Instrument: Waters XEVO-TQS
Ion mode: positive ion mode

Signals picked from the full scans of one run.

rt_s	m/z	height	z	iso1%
78	335.076	1.3e7	-	-
78	335.332	1.2e7	-	-
79	334.948	1.3e7	-	-
80	402.611	1.3e7	-	-
81	570.003	1.1e7	-	-
83	90.711	1.3e7	-	-
83	487.941	1.3e7	-	-
84	761.067	1.2e7	-	-
88	335.268	1.4e7	-	-
88	91.287	1.3e7	-	-
89	687.203	1.3e7	-	-
89	612.377	1.2e7	-	-
91	388.720	1.3e7	-	-
93	761.131	1.1e7	-	-
95	401.843	1.2e7	-	-
98	687.011	1.4e7	-	-
101	760.619	1.3e7	-	-
102	761.003	1.2e7	-	-
103	90.775	1.3e7	-	-
104	305.820	1.2e7	-	-
106	181.239	1.2e7	-	-
108	516.682	1.3e7	-	-
108	570.707	1.1e7	-	-
110	460.608	1.1e7	-	-
111	401.843	1.3e7	-	-
111	488.069	1.1e7	-	-
111	834.354	1.0e7	-	-
112	834.226	1.4e7	-	-
114	761.067	1.2e7	-	-
115	487.941	1.2e7	-	-
116	335.076	1.1e7	-	-
117	306.332	1.1e7	-	-
120	335.012	1.2e7	-	-
120	335.268	1.2e7	-	-
123	306.140	1.3e7	-	-
123	305.820	1.1e7	-	-
124	388.720	1.2e7	-	-
124	488.005	1.1e7	-	-
125	760.875	1.2e7	-	-
126	760.683	1.3e7	-	-
130	335.268	1.2e7	-	-
131	91.287	1.4e7	-	-
131	831.410	1.3e7	-	-
131	570.003	1.1e7	-	-
132	760.619	1.3e7	-	-
132	760.939	1.3e7	-	-
132	362.858	1.2e7	-	-
133	751.082	1.3e7	-	-
133	761.131	1.1e7	-	-
133	90.711	1.1e7	-	-
134	335.076	1.2e7	-	-
134	388.720	1.1e7	-	-
134	761.003	1.1e7	-	-
134	306.268	1.1e7	-	-
134	346.214	1.1e7	-	-
135	335.396	1.0e7	-	-
138	335.012	1.1e7	-	-
139	346.086	1.2e7	-	-
139	709.925	1.1e7	-	-
139	542.222	9.9e6	-	-
140	487.941	1.3e7	-	-
141	570.067	1.2e7	-	-
142	306.140	1.2e7	-	-
142	761.003	1.1e7	-	-
144	834.290	1.2e7	-	-
145	485.700	1.2e7	-	-
145	91.287	1.1e7	-	-
146	761.067	1.1e7	-	-
148	761.131	1.1e7	-	-
149	144.811	9.5e6	-	-
150	387.760	1.3e7	-	-
150	570.003	1.1e7	-	-
151	760.683	1.1e7	-	-
151	535.949	1.1e7	-	-
152	487.941	1.1e7	-	-
153	388.720	1.2e7	-	-
153	306.268	1.0e7	-	-
153	709.798	9.2e6	-	-
155	460.352	1.3e7	-	-
155	570.707	1.0e7	-	-
155	362.858	1.0e7	-	-
157	536.141	1.1e7	-	-
157	751.082	1.1e7	-	-
158	535.693	1.0e7	-	-
159	687.203	9.6e6	-	-
160	750.826	1.1e7	-	-
160	306.396	1.0e7	-	-
161	346.278	1.0e7	-	-
162	536.205	1.1e7	-	-
163	335.396	1.1e7	-	-
164	305.820	1.2e7	-	-
164	334.948	9.6e6	-	-
165	306.140	1.0e7	-	-
166	346.214	9.9e6	-	-
167	687.011	1.2e7	-	-
167	402.611	1.1e7	-	-
167	798.959	9.8e6	-	-
168	516.682	1.2e7	-	-
168	306.204	9.5e6	-	-
169	611.801	1.2e7	-	-
171	687.139	1.2e7	-	-
171	750.954	1.2e7	-	-
171	305.884	1.0e7	-	-
173	335.076	1.1e7	-	-
173	570.003	1.0e7	-	-
173	612.121	9.9e6	-	-
174	761.003	1.2e7	-	-
174	144.683	8.9e6	-	-
175	401.843	1.1e7	-	-
175	346.150	1.1e7	-	-
175	346.278	9.8e6	-	-
175	750.634	9.8e6	-	-
177	91.287	1.2e7	-	-
177	460.159	1.2e7	-	-
178	334.948	1.1e7	-	-
178	570.643	1.0e7	-	-
179	570.067	1.1e7	-	-
179	346.022	9.3e6	-	-
180	686.755	1.2e7	-	-
181	750.762	9.8e6	-	-
181	306.140	9.7e6	-	-
182	710.054	1.1e7	-	-
183	485.700	1.1e7	-	-
183	306.204	9.9e6	-	-
183	306.076	9.6e6	-	-
184	90.903	1.3e7	-	-
184	335.332	1.1e7	-	-
184	798.639	1.0e7	-	-
185	144.683	9.7e6	-	-
186	346.086	9.4e6	-	-
187	751.146	1.1e7	-	-
187	751.210	1.0e7	-	-
188	335.204	1.0e7	-	-
190	542.286	1.0e7	-	-
190	335.076	9.8e6	-	-
193	798.831	1.1e7	-	-
193	799.151	1.1e7	-	-
193	750.762	1.1e7	-	-
193	570.515	1.0e7	-	-
194	570.067	1.0e7	-	-
195	750.826	1.3e7	-	-
195	687.203	1.1e7	-	-
195	388.720	1.0e7	-	-
197	798.959	1.1e7	-	-
197	610.393	1.1e7	-	-
197	362.922	9.3e6	-	-
198	709.990	1.0e7	-	-
198	612.057	9.6e6	-	-
199	402.548	1.1e7	-	-
199	346.278	9.6e6	-	-
201	750.634	1.1e7	-	-
201	306.140	9.3e6	-	-
202	388.720	1.2e7	-	-
202	834.162	9.2e6	-	-
203	687.139	9.9e6	-	-
205	760.683	1.3e7	-	-
205	570.643	9.0e6	-	-
208	799.087	1.1e7	-	-
210	686.819	1.1e7	-	-
210	335.204	1.0e7	-	-
212	570.131	1.0e7	-	-
212	306.204	9.2e6	-	-
213	91.095	1.2e7	-	-
213	570.259	1.1e7	-	-
213	91.223	1.1e7	-	-
213	487.877	9.4e6	-	-
214	687.267	1.1e7	-	-
215	140.329	1.0e7	-	-
215	570.515	1.0e7	-	-
216	306.140	1.1e7	-	-
218	335.076	1.0e7	-	-
220	834.098	1.0e7	-	-
220	402.548	9.7e6	-	-
220	358.569	9.2e6	-	-
222	798.575	1.1e7	-	-
222	798.703	1.1e7	-	-
222	799.151	9.9e6	-	-
223	91.031	1.0e7	-	-
223	460.352	1.0e7	-	-
223	90.903	1.0e7	-	-
224	750.762	1.0e7	-	-
224	570.515	9.7e6	-	-
225	165.042	1.2e7	-	-
225	460.223	1.1e7	-	-
225	164.658	1.0e7	-	-
225	335.268	9.8e6	-	-
225	460.480	9.5e6	-	-
225	306.204	8.7e6	-	-
226	401.843	9.9e6	-	-
228	164.786	1.2e7	-	-
229	798.639	1.1e7	-	-
229	460.095	1.1e7	-	-
230	164.850	1.4e7	-	-
230	761.131	1.0e7	-	-
230	609.497	9.7e6	-	-
231	516.618	1.1e7	-	-
232	165.234	1.3e7	-	-
232	358.505	1.1e7	-	-
232	831.410	1.0e7	-	-
232	267.410	1.0e7	-	-
